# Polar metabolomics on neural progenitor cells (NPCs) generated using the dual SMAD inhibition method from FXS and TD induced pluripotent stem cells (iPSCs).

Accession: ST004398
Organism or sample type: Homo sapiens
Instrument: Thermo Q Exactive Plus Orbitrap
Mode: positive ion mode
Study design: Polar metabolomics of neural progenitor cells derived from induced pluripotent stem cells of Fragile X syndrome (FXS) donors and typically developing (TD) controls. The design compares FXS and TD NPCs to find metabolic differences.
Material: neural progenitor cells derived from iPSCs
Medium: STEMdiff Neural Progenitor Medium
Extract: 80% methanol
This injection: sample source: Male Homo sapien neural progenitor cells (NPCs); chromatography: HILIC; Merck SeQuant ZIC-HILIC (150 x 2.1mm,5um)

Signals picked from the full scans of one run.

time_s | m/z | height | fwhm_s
560 | 728.083 | 1.3e5 | 6
560 | 187.071 | 1.2e5 | 16
560 | 402.991 | 1.1e5 | 7
560 | 349.054 | 1.1e5 | 13
560 | 232.140 | 1.0e5 | 16
560 | 448.290 | 8.5e4 | 178
560 | 516.426 | 6.9e4 | 19
560 | 211.096 | 6.4e4 | 73
560 | 161.993 | 5.5e4 | 7
560 | 309.165 | 5.5e4 | 11
560 | 313.175 | 5.3e4 | 9
560 | 193.108 | 4.8e4 | 36
560 | 97.065 | 4.7e4 | 6
561 | 730.047 | 2.5e5 | 7
561 | 444.960 | 1.3e5 | 9
561 | 544.009 | 1.1e5 | 6
561 | 611.010 | 8.9e4 | 9
561 | 302.999 | 6.5e4 | 9
563 | 589.028 | 4.9e5 | 9
563 | 422.978 | 4.1e5 | 9
563 | 469.105 | 3.5e5 | 10
563 | 339.264 | 3.4e5 | 33
563 | 299.970 | 3.1e5 | 7
563 | 687.005 | 2.1e5 | 7
563 | 532.187 | 9.7e4 | 9
563 | 85.048 | 5.8e4 | 20
563 | 212.105 | 5.4e4 | 17
563 | 167.081 | 4.7e4 | 43
564 | 107.061 | 2.1e5 | 6
564 | 146.980 | 2.0e5 | 30
564 | 567.968 | 1.6e5 | 7
564 | 500.968 | 1.4e5 | 7
564 | 143.023 | 1.1e5 | 11
564 | 153.066 | 6.6e4 | 40
564 | 105.045 | 6.3e4 | 26
564 | 137.065 | 5.9e4 | 10
564 | 96.056 | 4.8e4 | 21
564 | 123.092 | 4.7e4 | 7
565 | 524.926 | 1.9e5 | 9
565 | 457.926 | 1.4e5 | 13
565 | 643.963 | 1.1e5 | 6
565 | 783.896 | 1.0e5 | 6
565 | 562.911 | 8.6e4 | 7
565 | 164.107 | 5.0e4 | 18
567 | 379.936 | 5.1e5 | 14
567 | 138.055 | 3.4e5 | 17
567 | 199.108 | 1.2e5 | 34
567 | 642.877 | 1.2e5 | 7
567 | 238.180 | 9.0e4 | 94
567 | 400.976 | 7.0e4 | 14
567 | 97.029 | 6.6e4 | 9
567 | 111.044 | 5.0e4 | 21
567 | 275.934 | 5.0e4 | 13
568 | 740.853 | 1.2e5 | 6
568 | 221.077 | 1.0e5 | 11
568 | 217.082 | 7.6e4 | 14
568 | 128.143 | 5.6e4 | 54
568 | 107.071 | 5.4e4 | 54
568 | 135.066 | 5.4e4 | 10
568 | 402.055 | 4.7e4 | 9
570 | 140.011 | 5.1e5 | 10
570 | 481.884 | 4.4e5 | 16
570 | 414.884 | 3.8e5 | 27
570 | 599.835 | 3.5e5 | 13
570 | 357.933 | 3.4e5 | 33
570 | 519.869 | 1.9e5 | 13
570 | 235.092 | 1.2e5 | 30
570 | 679.801 | 1.1e5 | 10
570 | 501.858 | 9.2e4 | 7
570 | 400.900 | 7.7e4 | 11
570 | 190.071 | 7.2e4 | 27
570 | 209.153 | 7.0e4 | 37
570 | 194.154 | 5.9e4 | 21
570 | 621.817 | 5.6e4 | 23
570 | 176.055 | 5.3e4 | 10
570 | 233.059 | 5.1e4 | 23
570 | 305.097 | 4.7e4 | 7
570 | 297.242 | 4.7e4 | 14
570 | 837.744 | 4.5e4 | 6
571 | 433.886 | 4.9e5 | 14
571 | 263.123 | 3.1e5 | 10
571 | 636.759 | 1.4e5 | 9
571 | 248.087 | 1.4e5 | 14
571 | 196.961 | 1.2e5 | 9
571 | 701.783 | 8.8e4 | 11
571 | 475.843 | 6.8e4 | 9
571 | 260.053 | 6.3e4 | 9
571 | 116.011 | 5.9e4 | 7
571 | 259.956 | 5.4e4 | 16
571 | 139.075 | 4.9e4 | 14
571 | 169.122 | 4.8e4 | 33
573 | 556.793 | 2.8e5 | 14
573 | 209.059 | 2.7e5 | 16
573 | 573.820 | 1.7e5 | 17
573 | 653.786 | 1.5e5 | 10
573 | 353.920 | 1.3e5 | 23
573 | 288.084 | 1.1e5 | 9
573 | 373.911 | 9.8e4 | 30
573 | 304.079 | 7.0e4 | 10
573 | 239.069 | 5.7e4 | 7
573 | 145.049 | 5.5e4 | 7
573 | 135.080 | 5.3e4 | 44
573 | 634.783 | 5.1e4 | 10
573 | 268.048 | 4.8e4 | 10
573 | 171.141 | 4.0e4 | 20
574 | 248.076 | 2.9e5 | 23
574 | 476.827 | 1.9e5 | 20
574 | 658.741 | 1.5e5 | 13
574 | 109.029 | 1.3e5 | 11
574 | 395.876 | 1.2e5 | 16
574 | 454.816 | 9.6e4 | 21
574 | 256.048 | 9.3e4 | 14
574 | 128.082 | 5.3e4 | 23
574 | 142.061 | 5.2e4 | 21
574 | 503.866 | 4.9e4 | 7
574 | 99.044 | 4.3e4 | 10
575 | 268.102 | 5.4e5 | 18
575 | 290.146 | 1.5e5 | 10
575 | 578.775 | 1.3e5 | 20
575 | 616.759 | 5.8e4 | 10
575 | 205.086 | 5.6e4 | 13
575 | 540.833 | 5.5e4 | 11
575 | 105.070 | 5.0e4 | 19
575 | 213.185 | 4.7e4 | 26
575 | 138.091 | 4.5e4 | 10
575 | 225.196 | 4.3e4 | 13
577 | 654.769 | 1.3e5 | 20
577 | 179.048 | 1.1e5 | 60
577 | 377.229 | 5.0e4 | 13
577 | 325.143 | 3.3e4 | 9
578 | 461.918 | 1.9e5 | 23
578 | 460.824 | 1.5e5 | 21
578 | 493.853 | 6.6e4 | 17
578 | 544.457 | 5.0e4 | 7
578 | 201.123 | 4.4e4 | 19
578 | 221.017 | 3.9e4 | 16
578 | 89.108 | 3.6e4 | 6
580 | 134.027 | 3.3e5 | 13
580 | 267.064 | 2.1e5 | 13
580 | 638.927 | 1.9e5 | 10
580 | 396.860 | 1.6e5 | 23
580 | 278.994 | 1.6e5 | 16
580 | 171.005 | 8.6e4 | 10
580 | 240.053 | 6.2e4 | 13
580 | 362.211 | 6.0e4 | 20
580 | 81.070 | 4.3e4 | 40
580 | 241.216 | 3.8e4 | 7
581 | 320.020 | 1.6e5 | 13
581 | 376.971 | 1.4e5 | 13
581 | 262.139 | 1.1e5 | 16
581 | 456.840 | 1.1e5 | 24
581 | 304.161 | 9.1e4 | 9
581 | 385.127 | 7.9e4 | 11
581 | 152.071 | 7.2e4 | 208
581 | 660.909 | 6.5e4 | 9
581 | 322.016 | 5.6e4 | 16
581 | 341.054 | 5.6e4 | 7
581 | 280.990 | 5.1e4 | 13
581 | 378.966 | 5.1e4 | 6
581 | 358.934 | 4.3e4 | 23
581 | 90.018 | 4.2e4 | 10
581 | 240.925 | 3.8e4 | 10
582 | 245.056 | 4.9e5 | 14
582 | 498.809 | 1.1e5 | 20
582 | 195.138 | 5.0e4 | 16
582 | 124.112 | 4.1e4 | 14
584 | 112.051 | 4.3e5 | 13
584 | 256.927 | 4.2e5 | 27
584 | 389.131 | 3.2e5 | 11
584 | 243.026 | 1.6e5 | 23
584 | 430.861 | 8.6e4 | 30
584 | 261.037 | 8.2e4 | 17
584 | 401.918 | 7.5e4 | 17
584 | 270.315 | 6.4e4 | 48
584 | 474.947 | 5.0e4 | 10
584 | 115.050 | 4.5e4 | 11
585 | 358.876 | 2.7e5 | 21
585 | 346.040 | 2.2e5 | 10
585 | 283.019 | 1.2e5 | 21
585 | 469.049 | 1.2e5 | 9
585 | 104.103 | 1.1e5 | 14
585 | 292.102 | 7.7e4 | 10
585 | 237.016 | 7.4e4 | 13
585 | 199.169 | 5.7e4 | 46
585 | 132.115 | 4.8e4 | 10
587 | 273.037 | 2.3e5 | 13
587 | 277.103 | 1.4e5 | 20
587 | 104.110 | 1.2e5 | 16
587 | 219.005 | 9.3e4 | 7
587 | 206.055 | 6.9e4 | 34
587 | 223.173 | 5.1e4 | 46
588 | 278.909 | 1.9e5 | 17
588 | 436.866 | 1.4e5 | 19
588 | 418.842 | 6.6e4 | 11
588 | 516.425 | 6.5e4 | 43
588 | 200.201 | 5.9e4 | 21
588 | 191.092 | 5.8e4 | 36
588 | 141.091 | 5.0e4 | 20
588 | 213.123 | 4.9e4 | 14
588 | 172.146 | 4.7e4 | 49
588 | 142.061 | 4.4e4 | 17
588 | 130.123 | 4.0e4 | 11
590 | 303.047 | 1.9e5 | 27
590 | 398.232 | 1.1e5 | 137
590 | 316.894 | 1.0e5 | 21
590 | 313.029 | 7.3e4 | 9
590 | 436.342 | 4.5e4 | 13
590 | 99.067 | 4.1e4 | 13
591 | 205.082 | 2.0e5 | 11
591 | 276.155 | 1.1e5 | 17
591 | 336.105 | 7.8e4 | 10
591 | 669.917 | 7.1e4 | 17
591 | 181.097 | 6.7e4 | 39
591 | 258.110 | 5.7e4 | 19
591 | 150.103 | 4.5e4 | 10
591 | 200.164 | 4.2e4 | 10
591 | 213.148 | 3.8e4 | 16
592 | 455.089 | 9.6e4 | 7
592 | 129.055 | 5.7e4 | 50
592 | 113.060 | 4.9e4 | 11
592 | 150.066 | 4.8e4 | 19
592 | 232.169 | 4.5e4 | 20
592 | 251.070 | 3.9e4 | 11
592 | 107.086 | 3.8e4 | 11
594 | 198.027 | 4.0e5 | 10
594 | 647.935 | 8.8e4 | 17
594 | 186.016 | 6.3e4 | 7
594 | 136.112 | 5.7e4 | 54
594 | 122.060 | 5.0e4 | 13
594 | 220.009 | 4.5e4 | 7
594 | 168.102 | 4.4e4 | 17
594 | 96.056 | 4.1e4 | 9
594 | 560.470 | 4.0e4 | 11
595 | 627.949 | 4.3e5 | 16
595 | 725.925 | 3.4e5 | 14
595 | 567.969 | 1.7e5 | 16
595 | 97.029 | 1.2e5 | 16
595 | 553.060 | 1.1e5 | 16
595 | 649.021 | 9.2e4 | 13
595 | 649.930 | 6.6e4 | 11
597 | 529.986 | 3.0e5 | 23
597 | 262.050 | 1.7e5 | 24
597 | 388.181 | 1.3e5 | 17
597 | 747.907 | 1.2e5 | 19
597 | 567.062 | 1.1e5 | 10
597 | 546.998 | 8.6e4 | 9
597 | 212.084 | 8.0e4 | 16
597 | 612.119 | 7.2e4 | 11
597 | 105.070 | 6.6e4 | 13
597 | 165.077 | 6.5e4 | 225
597 | 176.092 | 5.9e4 | 44
597 | 551.952 | 5.7e4 | 9
597 | 197.153 | 5.3e4 | 57
597 | 82.066 | 5.1e4 | 9
597 | 545.958 | 5.0e4 | 16
597 | 167.081 | 5.0e4 | 20
597 | 146.154 | 4.8e4 | 41
597 | 169.086 | 4.7e4 | 21
597 | 123.081 | 4.6e4 | 20
597 | 174.112 | 4.0e4 | 10
597 | 106.086 | 3.9e4 | 7
598 | 589.044 | 3.2e5 | 14
598 | 426.991 | 1.5e5 | 13
598 | 257.153 | 7.6e4 | 14
598 | 359.084 | 7.1e4 | 7
598 | 213.094 | 5.9e4 | 39
598 | 912.002 | 5.8e4 | 7
598 | 111.044 | 5.6e4 | 108
598 | 450.067 | 5.6e4 | 9
598 | 114.128 | 5.1e4 | 23
598 | 195.138 | 4.8e4 | 41
598 | 124.112 | 4.2e4 | 10
598 | 105.034 | 4.0e4 | 7
600 | 222.116 | 5.6e5 | 159
600 | 144.048 | 3.8e5 | 30
600 | 348.140 | 9.4e4 | 10
600 | 212.105 | 7.5e4 | 24
600 | 348.070 | 6.8e4 | 13
600 | 551.968 | 6.4e4 | 16
600 | 706.654 | 5.9e4 | 11
600 | 125.060 | 4.2e4 | 13
601 | 191.066 | 3.8e5 | 11
601 | 617.947 | 3.6e5 | 19
601 | 176.037 | 3.0e5 | 10
601 | 617.822 | 2.6e5 | 21
601 | 366.096 | 2.0e5 | 9
601 | 309.165 | 1.6e5 | 13
601 | 214.099 | 1.0e5 | 73
601 | 398.068 | 1.0e5 | 10
601 | 274.014 | 9.4e4 | 14
601 | 139.098 | 9.0e4 | 66
601 | 611.026 | 8.1e4 | 13
601 | 176.961 | 7.7e4 | 20
601 | 226.122 | 5.3e4 | 46
601 | 589.951 | 5.2e4 | 14
601 | 215.094 | 4.6e4 | 11
602 | 706.224 | 1.7e5 | 13
602 | 705.938 | 1.5e5 | 23
602 | 319.113 | 1.2e5 | 10
602 | 618.449 | 1.2e5 | 10
602 | 364.171 | 1.1e5 | 9
602 | 313.111 | 9.6e4 | 9
602 | 706.511 | 7.6e4 | 14
604 | 215.154 | 2.0e5 | 13
604 | 706.367 | 1.9e5 | 17
604 | 706.081 | 1.9e5 | 10
604 | 187.097 | 4.3e4 | 11
605 | 618.073 | 4.1e5 | 13
605 | 134.045 | 2.9e5 | 11
605 | 618.198 | 2.5e5 | 23
605 | 205.154 | 2.1e5 | 14
605 | 364.065 | 1.5e5 | 11
605 | 538.083 | 1.5e5 | 10
605 | 273.189 | 4.6e4 | 20
605 | 185.154 | 4.4e4 | 7
607 | 343.040 | 5.8e4 | 7
607 | 418.842 | 4.7e4 | 11
607 | 197.128 | 4.4e4 | 20
608 | 177.050 | 2.5e5 | 10
608 | 380.857 | 2.1e5 | 13
608 | 618.323 | 1.9e5 | 19
608 | 617.696 | 1.1e5 | 16
608 | 199.032 | 9.4e4 | 9
608 | 190.050 | 5.7e4 | 47
608 | 236.149 | 4.9e4 | 31
608 | 240.925 | 4.7e4 | 6
608 | 158.922 | 4.5e4 | 7
608 | 121.076 | 4.2e4 | 36
608 | 365.105 | 4.0e4 | 9
610 | 283.019 | 5.5e5 | 10
610 | 278.063 | 9.8e4 | 13
610 | 109.029 | 7.0e4 | 9
610 | 305.001 | 5.9e4 | 7
610 | 708.511 | 5.1e4 | 24
611 | 127.039 | 3.9e5 | 11
611 | 225.016 | 2.8e5 | 11
611 | 98.985 | 2.3e5 | 13
611 | 243.026 | 2.2e5 | 11
611 | 261.037 | 2.1e5 | 11
611 | 101.108 | 1.7e5 | 23
611 | 207.005 | 1.6e5 | 10
611 | 333.058 | 1.4e5 | 11
611 | 744.082 | 8.8e4 | 10
611 | 88.039 | 7.7e4 | 17
611 | 129.139 | 6.1e4 | 30
611 | 373.049 | 4.8e4 | 6
612 | 375.114 | 1.0e5 | 10
612 | 150.091 | 5.8e4 | 211
612 | 213.185 | 5.3e4 | 14
612 | 201.972 | 5.0e4 | 7
612 | 182.118 | 4.8e4 | 19
612 | 150.027 | 4.1e4 | 10
614 | 427.095 | 3.6e5 | 11
614 | 199.169 | 5.7e4 | 13
614 | 187.108 | 5.2e4 | 11
615 | 88.040 | 1.9e5 | 11
615 | 168.123 | 9.3e4 | 16
615 | 469.020 | 6.5e4 | 9
615 | 143.118 | 6.4e4 | 19
615 | 362.211 | 6.1e4 | 23
615 | 587.109 | 5.3e4 | 6
615 | 115.050 | 5.0e4 | 27
615 | 124.112 | 4.6e4 | 122
615 | 278.211 | 4.4e4 | 37
617 | 269.076 | 4.7e5 | 11
617 | 263.087 | 4.4e5 | 13
617 | 241.082 | 4.1e5 | 10
617 | 447.038 | 2.2e5 | 14
617 | 446.116 | 2.0e5 | 10
617 | 187.000 | 1.9e5 | 11
617 | 245.077 | 1.8e5 | 9
617 | 653.152 | 1.7e5 | 9
617 | 366.150 | 1.7e5 | 10
617 | 76.274 | 1.2e5 | 11
617 | 647.143 | 1.1e5 | 7
617 | 176.143 | 7.2e4 | 90
617 | 87.538 | 7.1e4 | 11
617 | 153.066 | 6.9e4 | 36
617 | 368.093 | 6.8e4 | 9
617 | 544.457 | 6.1e4 | 102
617 | 157.061 | 6.0e4 | 6
617 | 441.021 | 5.7e4 | 7
617 | 185.055 | 5.7e4 | 7
617 | 200.201 | 5.7e4 | 42
617 | 178.097 | 4.8e4 | 26
617 | 75.064 | 4.1e4 | 16
618 | 609.188 | 3.0e5 | 7
618 | 277.102 | 2.8e5 | 11
618 | 378.186 | 2.4e5 | 13
618 | 408.161 | 1.9e5 | 13
618 | 349.062 | 1.8e5 | 13
618 | 404.202 | 1.8e5 | 11
618 | 171.076 | 1.3e5 | 13
618 | 195.076 | 9.6e4 | 11
618 | 545.003 | 8.6e4 | 10
618 | 475.203 | 7.3e4 | 10
618 | 150.103 | 6.2e4 | 135
618 | 193.108 | 5.7e4 | 151
618 | 227.200 | 5.1e4 | 21
620 | 523.021 | 1.4e5 | 13
